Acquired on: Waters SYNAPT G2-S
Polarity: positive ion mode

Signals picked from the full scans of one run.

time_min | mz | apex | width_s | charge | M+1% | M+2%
15.78 | 809.7328 | 1.5e3 | 25 | - | - | -
15.78 | 780.7038 | 1.5e3 | 24 | 1 | 68 | -
15.78 | 792.7024 | 1.4e3 | 25 | - | - | -
15.78 | 807.7221 | 1.2e3 | 24 | - | - | -
15.78 | 521.4558 | 1.1e3 | 29 | - | - | -
15.78 | 577.1247 | 9.3e2 | 185 | - | - | -
15.78 | 268.9969 | 8.1e2 | 75 | - | - | -
15.78 | 787.6620 | 7.8e2 | 20 | - | - | -
15.78 | 344.0175 | 7.5e2 | 61 | - | - | -
15.84 | 808.7345 | 5.1e3 | 20 | 1 | 40 | -
15.84 | 794.7216 | 4.5e3 | 24 | 1 | 39 | -
15.84 | 820.7350 | 4.5e3 | 24 | 1 | 53 | -
15.84 | 834.7503 | 3.4e3 | 25 | 1 | 68 | -
15.84 | 782.7188 | 3.2e3 | 24 | 1 | 42 | -
15.84 | 768.7060 | 2.3e3 | 24 | 1 | 55 | -
15.84 | 846.7533 | 1.8e3 | 29 | - | - | -
15.84 | 495.4404 | 1.0e3 | 29 | - | - | -
15.84 | 599.5006 | 9.4e2 | 32 | - | - | -
15.84 | 776.6303 | 8.8e2 | 24 | - | - | -
15.84 | 248.0587 | 6.2e2 | 73 | - | - | -
15.84 | 839.6994 | 6.0e2 | 44 | - | - | -
15.89 | 822.7504 | 7.3e3 | 29 | 1 | 53 | -
15.89 | 796.7352 | 6.6e3 | 29 | 1 | 42 | -
15.89 | 848.7649 | 6.3e3 | 29 | 1 | 63 | -
15.89 | 266.9989 | 4.8e3 | 95 | - | - | -
15.89 | 523.4698 | 3.7e3 | 34 | - | - | -
15.89 | 326.9653 | 3.7e3 | 80 | 1 | 28 | -
15.89 | 549.4871 | 3.0e3 | 25 | 1 | 37 | -
15.89 | 400.9834 | 2.4e3 | 80 | - | - | -
15.89 | 603.5311 | 2.4e3 | 41 | 1 | 47 | -
15.89 | 209.0107 | 2.2e3 | 61 | - | - | -
15.89 | 575.5013 | 2.1e3 | 20 | 1 | 55 | -
15.89 | 806.7234 | 1.5e3 | 46 | - | - | -
15.89 | 827.7018 | 1.4e3 | 29 | - | - | -
15.89 | 509.4547 | 1.3e3 | 29 | - | - | -
15.89 | 297.0453 | 1.3e3 | 161 | - | - | -
15.89 | 601.5160 | 1.2e3 | 42 | - | - | -
15.89 | 801.6856 | 1.2e3 | 32 | 1 | 52 | -
15.89 | 191.0013 | 1.2e3 | 58 | - | - | -
15.89 | 535.4691 | 1.1e3 | 29 | - | - | -
15.89 | 640.5854 | 1.1e3 | 46 | - | - | -
15.89 | 490.0548 | 1.0e3 | 78 | - | - | -
15.89 | 847.7451 | 9.2e2 | 29 | - | - | -
15.89 | 813.6987 | 8.0e2 | 41 | - | - | -
15.89 | 563.0719 | 7.6e2 | 58 | - | - | -
15.89 | 761.5908 | 7.4e2 | 71 | - | - | -
15.89 | 313.2731 | 6.7e2 | 61 | - | - | -
15.89 | 223.0266 | 6.6e2 | 58 | - | - | -
15.89 | 703.6016 | 5.6e2 | 17 | - | - | -
15.89 | 506.0987 | 5.4e2 | 70 | - | - | -
15.98 | 810.7498 | 6.7e3 | 29 | 1 | 59 | 13
15.98 | 207.0324 | 6.5e3 | 75 | 1 | 22 | 13
15.98 | 836.7649 | 4.9e3 | 29 | 1 | 67 | -
15.98 | 537.4853 | 4.5e3 | 29 | 1 | 32 | -
15.98 | 563.4995 | 1.8e3 | 24 | - | - | -
15.98 | 614.1838 | 1.4e3 | 29 | - | - | -
15.98 | 237.0792 | 1.4e3 | 75 | - | - | -
15.98 | 371.1001 | 1.3e3 | 87 | - | - | -
15.98 | 829.7218 | 1.3e3 | 29 | - | - | -
15.98 | 445.1183 | 1.2e3 | 71 | - | - | -
15.98 | 265.0190 | 1.2e3 | 58 | - | - | -
15.98 | 815.7022 | 1.1e3 | 29 | - | - | -
15.98 | 369.3504 | 1.0e3 | 53 | - | - | -
15.98 | 475.0014 | 1.0e3 | 82 | - | - | -
15.98 | 491.0522 | 9.4e2 | 46 | - | - | -
15.98 | 179.0357 | 8.3e2 | 63 | - | - | -
15.98 | 841.7213 | 8.0e2 | 49 | - | - | -
15.98 | 828.7156 | 7.8e2 | 25 | - | - | -
15.98 | 344.0121 | 7.2e2 | 37 | - | - | -
15.98 | 570.5950 | 7.1e2 | 61 | - | - | -
15.98 | 732.5415 | 5.9e2 | 41 | - | - | -
15.98 | 476.0015 | 5.2e2 | 29 | - | - | -
16.04 | 824.7661 | 7.1e3 | 32 | 1 | 61 | 12
16.04 | 551.5013 | 6.2e3 | 29 | 1 | 36 | -
16.04 | 838.7805 | 4.0e3 | 32 | 1 | 48 | -
16.04 | 577.5169 | 3.5e3 | 32 | 1 | 47 | -
16.04 | 371.0638 | 1.6e3 | 247 | - | - | -
16.04 | 432.0865 | 9.7e2 | 66 | - | - | -
16.04 | 291.9934 | 9.3e2 | 66 | - | - | -
16.04 | 759.5649 | 9.2e2 | 120 | - | - | -
16.04 | 192.9800 | 8.6e2 | 61 | - | - | -
16.04 | 357.0122 | 8.6e2 | 132 | - | - | -
16.04 | 308.0247 | 8.0e2 | 210 | - | - | -
16.04 | 801.7007 | 7.3e2 | 17 | - | - | -
16.04 | 325.9855 | 6.4e2 | 44 | - | - | -
16.12 | 221.0843 | 3.7e3 | 198 | 1 | 25 | -
16.12 | 565.5166 | 2.4e3 | 32 | 1 | 40 | -
16.12 | 223.0636 | 2.1e3 | 95 | - | - | -
16.12 | 505.1036 | 1.8e3 | 120 | - | - | -
16.12 | 668.6164 | 1.6e3 | 83 | - | - | -
16.12 | 512.4140 | 1.0e3 | 181 | - | - | -
16.12 | 605.5426 | 9.1e2 | 29 | - | - | -
16.12 | 768.6993 | 7.7e2 | 25 | - | - | -
16.12 | 120.9826 | 6.7e2 | 70 | - | - | -
16.12 | 282.9936 | 6.6e2 | 87 | - | - | -
16.12 | 605.5526 | 6.0e2 | 29 | - | - | -
16.12 | 224.0620 | 5.6e2 | 107 | - | - | -
16.12 | 709.6079 | 4.2e2 | 29 | - | - | -
16.12 | 593.5481 | 4.1e2 | 25 | - | - | -
16.18 | 844.7445 | 7.8e2 | 20 | - | - | -
